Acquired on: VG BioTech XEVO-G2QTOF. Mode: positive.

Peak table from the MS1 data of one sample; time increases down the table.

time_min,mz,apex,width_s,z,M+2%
2.11,195.114,2.2e2,1,-,-
2.11,190.045,1.5e2,6,-,-
2.11,448.220,1.3e2,4,-,-
2.11,209.045,1.6e2,2,-,-
2.12,286.139,4.2e2,4,-,-
2.12,190.051,2.0e2,5,-,-
2.12,205.075,1.3e2,1,-,-
2.12,281.114,4.3e2,4,-,-
2.12,288.108,1.9e2,3,-,-
2.12,398.241,1.8e2,2,-,-
2.12,380.230,1.4e2,4,-,-
2.12,199.062,1.3e2,2,-,-
2.12,393.221,4.5e2,4,-,-
2.12,153.054,3.8e2,3,-,-
2.12,343.149,1.8e2,3,-,-
2.12,195.065,1.4e2,3,-,-
2.13,184.133,1.9e2,5,-,-
2.13,155.033,1.7e2,1,-,-
2.13,307.131,1.5e2,3,-,-
2.13,182.120,2.7e2,3,-,-
2.13,263.093,1.7e2,4,-,-
2.13,606.237,1.7e2,3,-,-
2.13,110.020,1.3e2,12,-,-
2.13,209.090,1.2e2,4,-,-
2.14,460.221,1.7e2,3,-,-
2.16,253.153,4.4e2,3,-,-
2.16,250.131,1.5e2,5,-,-
2.17,190.108,4.0e2,2,-,-
2.17,144.098,2.1e2,3,-,-
2.17,355.100,5.3e2,4,1,-
2.17,304.162,4.1e2,4,-,-
2.18,355.104,6.5e2,4,-,-
2.18,411.072,2.1e2,3,-,-
2.18,157.049,2.0e2,3,-,-
2.18,153.135,1.3e2,1,-,-
2.18,111.043,1.3e2,5,-,-
2.19,200.128,5.6e2,4,-,-
2.19,193.072,3.2e2,5,-,-
2.19,443.166,2.1e2,3,-,-
2.19,195.110,1.6e2,1,-,-
2.19,161.044,1.6e2,2,-,-
2.19,462.106,1.4e2,3,-,-
2.19,253.155,3.8e2,2,-,-
2.19,400.143,3.8e2,1,-,-
2.19,259.129,1.8e2,2,-,-
2.19,455.154,1.6e2,6,-,-
2.19,406.063,1.2e2,2,-,-
2.20,142.123,3.5e2,4,-,-
2.20,453.643,2.0e2,4,-,-
2.20,169.973,1.4e2,4,-,-
2.20,217.036,1.7e2,3,-,-
2.20,250.133,1.7e2,3,-,-
2.20,374.199,1.4e2,4,-,-
2.21,153.593,2.1e2,2,-,-
2.22,158.082,4.4e2,3,-,-
2.22,125.063,2.5e2,3,-,-
2.22,111.020,1.7e2,9,-,-
2.22,138.059,1.6e2,1,-,-
2.22,190.143,4.1e2,3,-,-
2.22,306.179,3.6e2,4,-,-
2.22,234.113,3.1e2,4,-,-
2.22,406.060,2.5e2,1,-,-
2.22,247.127,2.5e2,4,-,-
2.22,193.067,1.8e2,4,-,-
2.22,153.132,1.8e2,3,-,-
2.22,215.104,1.3e2,2,-,-
2.23,249.125,5.5e2,5,-,-
2.23,182.986,2.4e2,13,-,-
2.23,189.021,2.2e2,3,-,-
2.23,128.106,2.0e2,8,-,-
2.23,188.129,2.0e2,2,-,-
2.23,619.254,2.0e2,3,-,-
2.23,234.106,1.7e2,3,-,-
2.23,168.075,1.3e2,2,-,-
2.24,84.044,3.8e2,2,-,-
2.24,186.958,2.8e2,3,-,-
2.24,363.135,2.6e2,5,-,-
2.24,355.092,1.4e2,3,-,-
2.24,116.072,1.2e2,3,-,-
2.24,145.049,1.3e2,6,-,-
2.25,202.952,3.3e2,10,-,-
2.25,135.043,2.7e2,2,-,-
2.25,139.077,2.0e2,3,-,-
2.25,385.099,1.8e2,3,-,-
2.25,488.225,1.4e2,5,-,-
2.26,167.070,5.4e2,4,-,-
2.26,304.104,4.5e2,3,-,-
2.26,385.084,3.9e2,6,-,-
2.26,202.948,2.1e2,6,-,-
2.26,182.080,1.4e2,4,-,-
2.26,138.056,1.3e2,8,-,-
2.26,147.064,1.2e2,3,-,-
2.27,121.064,4.3e2,7,-,-
2.27,488.242,4.0e2,3,-,-
2.27,192.068,3.1e2,5,-,-
2.27,289.091,2.7e2,4,-,-
2.27,127.038,2.4e2,6,-,-
2.27,195.113,1.8e2,2,-,-
2.27,220.082,1.4e2,3,-,-
2.27,237.088,6.8e2,5,-,-
